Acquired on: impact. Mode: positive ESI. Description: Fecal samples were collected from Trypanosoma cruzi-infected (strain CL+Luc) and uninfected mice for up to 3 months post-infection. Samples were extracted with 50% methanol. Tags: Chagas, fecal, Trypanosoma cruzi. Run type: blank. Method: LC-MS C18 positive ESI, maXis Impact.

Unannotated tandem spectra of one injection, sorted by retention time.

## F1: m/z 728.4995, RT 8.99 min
99.087;42
117.097;104
118.101;23
175.139;78
233.181;36
291.220;27
371.247;23
389.254;24
725.493;27
728.500;999

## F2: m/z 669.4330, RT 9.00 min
87.051;155
117.095;23
175.138;20
203.133;19
341.198;20
417.248;20
646.432;59
646.928;64
666.467;22
669.433;999

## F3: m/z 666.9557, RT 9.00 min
87.051;999
117.097;176
145.094;143
203.133;133
341.196;123
646.432;340
646.938;296
647.431;189
663.455;239
664.426;175

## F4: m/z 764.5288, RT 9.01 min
117.097;89
409.270;105
438.292;116
447.295;73
467.312;103
496.334;97
525.355;80
554.374;77
737.504;75
764.531;999

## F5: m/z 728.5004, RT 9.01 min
117.097;104
133.094;39
175.139;109
186.129;36
233.179;45
389.254;42
417.266;39
438.293;46
563.382;34
728.500;999

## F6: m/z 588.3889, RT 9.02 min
132.993;20
157.128;39
565.389;58
565.891;35
566.390;23
585.870;31
588.388;999

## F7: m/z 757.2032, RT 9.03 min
117.097;999
175.138;672
389.255;495
409.273;566
438.291;749
447.298;592
467.311;592
496.331;646
505.339;520
525.353;546

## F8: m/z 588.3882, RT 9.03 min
157.128;40
299.143;22
565.384;58
565.886;63
566.386;30
566.895;22
586.880;26
588.388;999

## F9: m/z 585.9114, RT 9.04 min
99.086;340
157.129;609
559.868;235
565.387;607
565.888;260
582.375;415
582.871;604
583.375;999
583.888;477
584.382;282

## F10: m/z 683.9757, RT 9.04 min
87.053;537
117.097;999
157.129;452
409.269;515
438.285;562
447.295;503
525.352;452
680.464;684
680.716;566
681.463;645

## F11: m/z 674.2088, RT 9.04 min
87.052;139
117.096;194
409.269;116
467.316;144
525.349;124
670.446;157
670.708;100
670.946;318
671.449;160
674.211;999

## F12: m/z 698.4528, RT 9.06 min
87.051;106
675.450;46
675.955;31
695.476;59
695.725;61
695.970;129
696.222;159
696.471;156
696.723;88
698.454;999

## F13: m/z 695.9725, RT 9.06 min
87.051;999
117.098;242
175.138;171
203.132;350
233.179;135
675.449;213
675.951;258
692.470;143
693.447;184
695.972;894

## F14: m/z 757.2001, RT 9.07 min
117.097;999
175.138;759
389.254;722
409.270;691
438.292;792
447.293;767
467.312;803
496.332;869
525.355;693
737.502;678

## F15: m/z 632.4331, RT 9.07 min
157.125;51
409.274;46
438.790;45
449.275;46
496.330;51
525.859;45
554.370;50
563.381;42
583.394;56
632.431;999

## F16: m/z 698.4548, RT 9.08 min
87.050;141
675.450;57
675.951;46
695.474;54
695.720;39
695.972;143
696.220;170
696.471;139
696.719;84
698.454;999

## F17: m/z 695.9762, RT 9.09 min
87.051;662
117.096;182
203.134;161
233.180;136
447.298;121
675.448;211
675.960;210
692.466;128
693.444;120
695.971;999

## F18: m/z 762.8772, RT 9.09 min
409.272;845
438.292;999
447.297;813
467.312;813
496.331;907
496.835;649
505.335;684
525.353;762
679.460;701
737.508;705

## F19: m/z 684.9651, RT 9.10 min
87.052;117
117.095;165
157.127;93
175.137;86
409.272;120
496.337;108
592.385;85
679.458;86
683.453;143
684.964;999

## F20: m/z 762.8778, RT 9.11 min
117.097;677
409.271;937
438.291;999
447.295;724
467.311;907
496.333;887
505.338;661
525.354;650
679.458;699
737.500;726

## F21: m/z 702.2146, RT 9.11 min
223.068;334
285.014;274
299.065;377
355.073;719
356.074;315
359.031;318
698.455;342
698.956;999
699.459;589
699.961;274

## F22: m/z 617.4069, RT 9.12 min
117.096;32
157.129;50
417.273;19
594.404;61
594.905;64
595.411;31
614.393;26
615.419;64
615.672;57
617.409;999

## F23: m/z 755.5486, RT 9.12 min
117.097;999
175.137;640
409.272;768
438.292;870
447.294;506
467.310;839
496.333;584
505.336;488
525.352;577
679.458;539

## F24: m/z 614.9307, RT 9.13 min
87.053;323
115.082;256
117.098;227
157.128;564
594.407;791
594.903;275
611.389;614
611.893;999
612.393;706
612.904;310

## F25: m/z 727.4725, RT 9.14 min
87.050;115
117.096;18
200.127;20
203.130;29
233.178;27
684.958;17
704.471;35
704.973;24
724.246;16
727.474;999

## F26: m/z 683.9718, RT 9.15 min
87.051;544
117.096;871
175.138;664
467.316;576
505.331;579
680.461;912
680.715;910
680.965;999
681.216;538
681.473;475

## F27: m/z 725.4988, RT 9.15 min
87.050;999
117.097;227
203.133;273
685.472;142
704.465;353
704.975;227
721.740;165
721.979;350
722.242;305
722.494;144

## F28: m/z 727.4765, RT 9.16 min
87.051;110
117.097;22
200.125;15
203.131;25
261.176;16
649.416;16
704.468;58
704.969;27
724.508;18
727.475;999

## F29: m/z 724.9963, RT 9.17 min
87.051;999
117.097;223
203.132;211
704.477;265
704.968;220
721.491;621
721.737;821
721.990;670
722.238;253
722.475;196

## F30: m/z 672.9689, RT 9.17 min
117.098;244
438.287;223
467.308;180
496.327;150
525.352;148
554.373;247
669.433;960
669.929;999
670.439;469
670.949;237

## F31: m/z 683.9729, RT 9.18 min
117.096;387
438.797;422
467.816;403
525.357;479
554.375;413
680.469;442
680.717;893
680.970;999
681.217;402
681.472;385

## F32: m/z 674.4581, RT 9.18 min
117.097;82
175.138;73
409.266;86
438.290;98
467.313;126
518.347;90
525.355;132
554.373;95
583.392;80
674.457;999

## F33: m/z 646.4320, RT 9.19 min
99.086;45
157.127;66
177.126;25
438.293;29
496.330;26
525.356;29
623.424;55
623.921;57
624.441;32
646.431;999

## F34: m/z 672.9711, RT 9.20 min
117.096;317
175.139;275
380.249;200
438.292;332
460.306;239
554.375;296
669.434;999
669.938;879
670.440;571
670.947;211

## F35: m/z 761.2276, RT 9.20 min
380.249;677
409.273;853
438.290;999
447.297;692
467.312;944
467.813;616
496.332;735
525.354;745
679.465;613
737.504;637

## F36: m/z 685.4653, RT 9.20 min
87.052;108
117.095;133
175.139;100
417.272;97
467.316;108
505.338;91
525.358;99
583.393;90
621.418;92
685.465;999

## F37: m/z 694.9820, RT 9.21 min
117.097;554
409.270;256
467.310;432
554.378;347
621.419;256
691.464;422
691.723;283
691.978;999
692.227;265
693.453;366

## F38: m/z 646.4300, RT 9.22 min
87.052;29
117.097;50
157.128;72
175.138;31
177.125;37
438.287;32
467.308;30
623.432;42
623.923;31
646.430;999

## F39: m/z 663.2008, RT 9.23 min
117.096;82
175.139;122
409.266;85
417.267;101
438.289;130
490.324;82
496.329;106
511.338;98
661.456;545
663.196;999

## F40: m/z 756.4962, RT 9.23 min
87.050;132
117.097;115
175.139;90
438.290;106
447.296;104
467.313;102
505.337;75
563.378;100
737.505;82
756.495;999

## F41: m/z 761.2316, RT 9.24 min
117.097;571
409.270;798
438.291;875
447.297;687
467.313;999
496.333;813
525.352;617
737.502;684
757.501;920
758.002;732

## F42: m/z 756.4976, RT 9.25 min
87.051;147
117.097;80
438.291;81
447.295;87
467.314;75
496.334;68
505.335;66
621.421;72
737.500;64
756.496;999

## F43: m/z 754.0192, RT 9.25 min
87.050;999
117.097;677
175.138;442
409.269;437
438.295;440
447.296;408
467.313;345
496.335;335
525.354;428
621.422;321

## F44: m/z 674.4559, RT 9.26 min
117.098;95
157.128;73
175.138;127
389.256;101
409.274;105
438.293;115
467.308;109
496.328;74
512.340;64
674.458;999

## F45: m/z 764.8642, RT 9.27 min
380.250;110
409.270;132
438.293;175
447.296;107
467.311;166
496.332;150
525.352;132
554.377;100
737.503;102
764.864;999

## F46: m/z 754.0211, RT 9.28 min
87.051;999
115.081;566
117.097;765
157.110;443
175.139;579
409.272;607
438.292;652
447.298;674
467.313;607
505.336;430

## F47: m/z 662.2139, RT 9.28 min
99.086;599
175.138;629
233.183;698
389.249;591
438.293;835
447.294;675
467.314;999
518.346;740
525.355;927
659.445;774

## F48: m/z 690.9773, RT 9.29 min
117.096;142
409.271;88
438.295;83
525.350;108
673.953;129
674.209;136
688.470;112
688.717;85
689.450;191
690.976;999

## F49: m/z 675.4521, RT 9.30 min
117.098;58
157.127;70
409.274;57
467.313;75
496.331;76
525.357;59
554.371;61
673.456;255
673.710;326
675.452;999

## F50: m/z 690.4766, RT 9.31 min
409.267;89
438.292;98
447.297;100
496.337;83
674.206;100
674.462;98
688.472;103
688.719;156
688.961;80
690.472;999

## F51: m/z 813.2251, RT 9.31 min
87.051;53
117.097;113
175.138;98
233.179;59
438.291;56
467.311;56
540.360;55
764.195;62
764.532;95
813.228;999

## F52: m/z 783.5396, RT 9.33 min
87.051;489
175.139;146
467.311;169
764.198;334
764.524;389
764.864;265
779.869;256
780.208;139
780.528;139
783.541;999

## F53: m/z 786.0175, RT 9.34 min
87.051;121
764.194;89
764.530;150
764.866;81
782.861;51
783.201;84
783.538;312
783.875;431
784.211;305
786.019;999

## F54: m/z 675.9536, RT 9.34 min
175.137;56
409.275;61
438.293;67
447.298;82
467.310;57
673.457;229
673.712;440
673.957;836
674.206;999
675.952;448

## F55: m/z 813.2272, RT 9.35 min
99.088;56
117.096;73
175.137;68
395.257;49
409.270;55
438.288;52
453.299;59
482.315;58
511.340;55
813.229;999

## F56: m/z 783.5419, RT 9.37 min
87.051;382
409.269;151
467.313;238
525.354;168
764.194;336
764.530;266
764.857;204
779.873;197
781.190;180
783.540;999

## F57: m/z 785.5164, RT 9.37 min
87.051;175
409.270;81
764.196;127
764.530;178
764.865;118
782.861;96
783.190;181
783.541;741
783.876;782
785.517;999

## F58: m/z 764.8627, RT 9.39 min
389.255;94
409.270;145
438.291;154
467.312;169
496.332;162
525.351;114
554.374;98
679.461;98
737.504;124
764.863;999

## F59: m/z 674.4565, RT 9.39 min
115.081;108
409.270;126
424.274;139
438.288;136
447.294;127
467.310;125
496.331;148
525.351;128
554.375;155
674.455;999

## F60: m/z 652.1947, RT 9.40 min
184.898;49
438.285;66
467.310;68
496.331;66
505.335;49
554.379;56
584.389;50
621.427;52
649.409;92
652.193;999
